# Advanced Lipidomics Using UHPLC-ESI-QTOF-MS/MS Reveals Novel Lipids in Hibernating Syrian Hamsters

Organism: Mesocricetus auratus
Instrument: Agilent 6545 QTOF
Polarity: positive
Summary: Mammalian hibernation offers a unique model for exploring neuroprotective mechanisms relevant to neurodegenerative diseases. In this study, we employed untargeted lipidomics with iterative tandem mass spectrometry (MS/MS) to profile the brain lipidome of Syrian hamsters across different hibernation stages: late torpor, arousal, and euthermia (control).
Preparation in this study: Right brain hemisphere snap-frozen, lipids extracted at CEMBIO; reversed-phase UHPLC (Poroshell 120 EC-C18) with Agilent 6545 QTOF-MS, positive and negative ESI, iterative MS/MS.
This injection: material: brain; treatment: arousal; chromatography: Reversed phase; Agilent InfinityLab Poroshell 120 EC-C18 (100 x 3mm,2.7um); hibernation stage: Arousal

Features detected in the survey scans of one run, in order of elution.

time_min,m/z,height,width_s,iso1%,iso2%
1.02,225.016,5.9e2,48,-,-
1.03,180.903,9.3e2,36,-,-
1.03,228.037,6.3e2,32,-,-
1.05,287.208,1.2e3,238,-,-
1.05,215.176,5.5e2,39,-,-
1.07,460.270,3.5e3,4,-,-
1.07,453.168,2.9e3,5,21,-
1.07,397.201,2.2e3,3,-,-
1.07,574.337,1.9e3,6,-,-
1.07,516.332,1.8e3,3,-,-
1.07,548.321,1.7e3,4,-,-
1.07,560.323,1.7e3,3,-,-
1.07,562.337,1.6e3,3,-,-
1.07,488.301,1.5e3,4,-,-
1.07,511.280,1.1e3,5,-,-
1.07,573.352,8.0e2,4,-,-
1.07,107.086,7.9e2,10,-,-
1.07,158.093,7.8e2,36,-,-
1.07,202.886,7.4e2,43,-,-
1.07,534.307,6.1e2,4,-,-
1.08,135.081,3.8e3,5,-,-
1.08,305.000,1.3e3,64,-,-
1.08,437.193,1.2e3,4,-,-
1.08,114.111,6.2e2,9,-,-
1.08,103.055,5.8e2,12,-,-
1.10,189.160,5.3e2,31,-,-
1.12,130.087,1.7e3,65,-,-
1.12,128.071,5.0e2,58,-,-
1.12,283.237,5.0e2,10,-,-
1.12,284.889,4.9e2,71,-,-
1.13,599.390,2.2e3,4,-,-
1.13,321.150,1.5e3,5,-,-
1.13,327.232,1.1e3,9,-,-
1.17,149.100,8.2e2,90,-,-
1.17,116.144,6.2e2,19,-,-
1.17,355.069,4.9e2,7,-,-
1.18,303.232,8.0e2,13,-,-
1.20,147.113,1.0e3,38,-,-
1.20,214.122,9.6e2,4,-,-
1.20,143.126,7.5e2,89,-,-
1.20,487.281,6.8e2,6,-,-
1.22,272.258,7.2e2,7,-,-
1.22,109.101,5.3e2,20,-,-
1.23,401.348,1.9e3,4,-,-
1.23,106.086,6.5e2,27,-,-
1.23,329.268,5.1e2,6,-,-
1.23,240.232,5.1e2,11,-,-
1.25,373.306,1.6e3,5,-,-
1.25,332.279,1.5e3,5,-,-
1.25,376.305,1.3e3,5,-,-
1.25,327.078,7.2e2,4,-,-
1.27,191.179,1.7e3,6,-,-
1.27,223.064,1.1e3,4,-,-
1.27,135.117,1.1e3,6,-,-
1.27,297.243,9.7e2,10,-,-
1.27,122.054,8.3e2,98,-,-
1.27,385.272,6.4e2,5,-,-
1.27,417.332,6.1e2,6,-,-
1.27,121.100,5.7e2,5,-,-
1.28,209.191,8.0e2,6,-,-
1.28,271.238,7.5e2,4,-,-
1.28,238.144,7.1e2,38,-,-
1.28,288.253,5.1e2,6,-,-
1.30,294.206,3.9e3,5,18,-
1.30,221.117,2.0e3,5,-,-
1.30,335.233,1.2e3,5,-,-
1.30,327.252,9.8e2,16,-,-
1.30,253.216,8.1e2,7,-,-
1.30,157.081,7.9e2,26,-,-
1.30,293.209,7.8e2,5,-,-
1.30,277.180,6.8e2,8,-,-
1.30,101.096,5.9e2,6,-,-
1.30,345.263,5.4e2,8,-,-
1.32,403.317,1.2e3,14,40,-
1.32,169.133,5.2e2,43,-,-
1.32,161.097,4.9e2,7,-,-
1.32,191.076,4.8e2,16,-,-
1.35,326.982,5.6e2,45,-,-
1.35,334.223,5.4e2,112,-,-
1.37,139.050,5.7e2,98,-,-
1.37,171.156,5.5e2,25,-,-
1.40,363.311,5.8e2,87,-,-
1.42,414.321,8.3e2,7,-,-
1.43,357.146,5.0e2,31,-,-
1.43,116.144,5.0e2,19,-,-
1.45,345.232,5.3e2,37,-,-
1.47,288.253,6.6e2,8,-,-
1.50,135.044,1.2e3,46,-,-
1.50,713.421,6.7e2,4,-,-
1.53,399.316,1.5e3,57,-,-
1.53,256.300,5.4e2,11,-,-
1.55,277.237,1.0e3,4,-,-
1.57,279.159,3.4e3,6,24,-
1.58,325.227,9.2e2,14,-,-
1.58,267.172,9.1e2,5,-,-
1.58,301.141,8.8e2,6,-,-
1.58,457.310,7.2e2,8,-,-
1.58,399.250,6.3e2,5,-,-
1.60,205.085,9.3e2,8,-,-
1.60,331.218,7.2e2,5,-,-
1.60,180.127,6.3e2,156,-,-
1.62,389.112,1.8e3,4,-,-
1.62,371.101,1.1e3,5,-,-
1.62,576.410,1.1e3,5,-,-
1.62,281.051,1.0e3,4,-,-
1.62,158.997,6.1e2,107,-,-
1.62,202.108,5.3e2,19,-,-
1.63,297.083,3.6e3,5,-,-
1.63,223.064,3.4e3,4,19,-
1.63,298.083,1.3e3,4,-,-
1.63,614.245,9.1e2,7,-,-
1.63,172.115,5.4e2,38,-,-
1.65,592.264,1.5e3,6,-,-
1.65,178.123,1.5e3,161,-,-
1.65,357.299,1.2e3,10,34,-
1.65,374.325,8.9e2,6,-,-
1.65,312.362,5.2e2,34,-,-
1.65,225.196,5.2e2,17,-,-
1.67,532.384,1.9e3,4,-,-
1.67,273.185,1.4e3,6,-,-
1.67,400.292,7.2e2,56,-,-
1.68,258.181,1.1e3,130,-,-
1.68,172.097,6.7e2,75,-,-
1.68,342.265,5.6e2,83,-,-
1.68,264.159,5.2e2,17,-,-
1.70,488.358,3.6e3,5,-,-
1.72,371.328,2.2e3,5,-,-
1.73,395.277,1.8e3,6,-,-
1.73,373.295,1.6e3,6,-,-
1.73,441.788,1.1e3,3,37,-
1.73,230.248,8.8e2,13,-,-
1.73,140.002,8.1e2,108,-,-
1.73,281.247,5.5e2,66,-,-
1.73,337.200,4.9e2,4,-,-
1.75,114.092,4.1e3,178,-,-
1.75,252.124,9.8e2,81,-,-
1.77,127.074,5.4e2,91,-,-
1.78,226.134,1.4e3,137,-,-
1.78,416.337,1.0e3,5,-,-
1.78,468.308,6.1e2,4,-,-
1.78,352.306,5.9e2,5,-,-
1.80,441.332,1.6e3,4,-,-
1.80,383.279,1.3e3,5,-,-
1.80,106.086,5.2e2,79,-,-
1.82,399.317,1.3e3,337,-,-
1.83,164.930,3.2e3,105,-,-
1.83,341.263,2.9e3,220,-,-
1.83,186.912,2.2e3,113,-,-
1.83,133.085,6.5e2,38,-,-
1.83,166.086,6.3e2,147,-,-
1.83,234.918,5.6e2,57,-,-
1.85,356.280,3.1e3,4,-,-
1.85,397.306,2.3e3,5,-,-
1.85,291.253,1.4e3,5,-,-
1.87,403.233,2.4e3,9,27,-
1.87,308.280,9.0e2,5,-,-
1.87,722.507,8.3e2,8,-,-
1.87,142.948,8.0e2,63,-,-
1.87,124.024,7.4e2,41,-,-
1.87,455.349,6.5e2,73,-,-
1.88,288.290,3.0e3,7,-,-
1.88,312.253,1.2e3,4,-,-
1.88,250.144,1.1e3,146,-,-
1.88,329.160,8.7e2,8,-,-
1.88,400.341,5.4e2,16,-,-
1.88,171.155,5.3e2,74,-,-
1.90,298.274,1.9e3,6,-,-
1.92,280.263,7.7e2,5,-,-
1.92,678.477,7.6e2,6,-,-
1.93,472.343,9.9e2,5,-,-
1.93,210.113,6.6e2,112,-,-
1.95,258.279,7.0e2,22,-,-
1.95,240.917,5.1e2,50,-,-
1.97,634.452,1.0e3,6,-,-
1.97,206.916,8.7e2,75,-,-
1.97,211.144,7.5e2,181,-,-
1.97,516.306,6.5e2,7,-,-
2.00,395.277,1.7e3,5,-,-
2.00,390.321,1.5e3,5,-,-
2.00,268.915,8.1e2,15,-,-
2.00,356.286,7.5e2,8,-,-
2.00,115.093,5.1e2,20,-,-
2.02,590.425,8.9e2,7,-,-
2.03,548.275,2.3e3,5,-,-
2.03,452.277,2.2e3,6,-,-
2.05,341.290,5.5e2,8,-,-
2.07,524.298,1.7e3,3,-,-
2.07,546.400,1.2e3,6,-,-
2.07,286.232,9.8e2,236,-,-
2.08,590.321,2.2e3,5,31,-
2.08,350.339,6.9e2,5,-,-
2.08,104.992,5.1e2,64,-,-
2.10,546.257,1.3e3,4,-,-
2.10,525.281,7.5e2,4,-,-
2.10,228.900,6.5e2,36,-,-
2.12,511.397,1.5e3,392,-,-
2.12,254.138,1.2e3,112,-,-
2.13,407.301,9.1e2,6,-,-
2.13,776.571,7.4e2,5,-,-
2.13,433.329,6.9e2,4,-,-
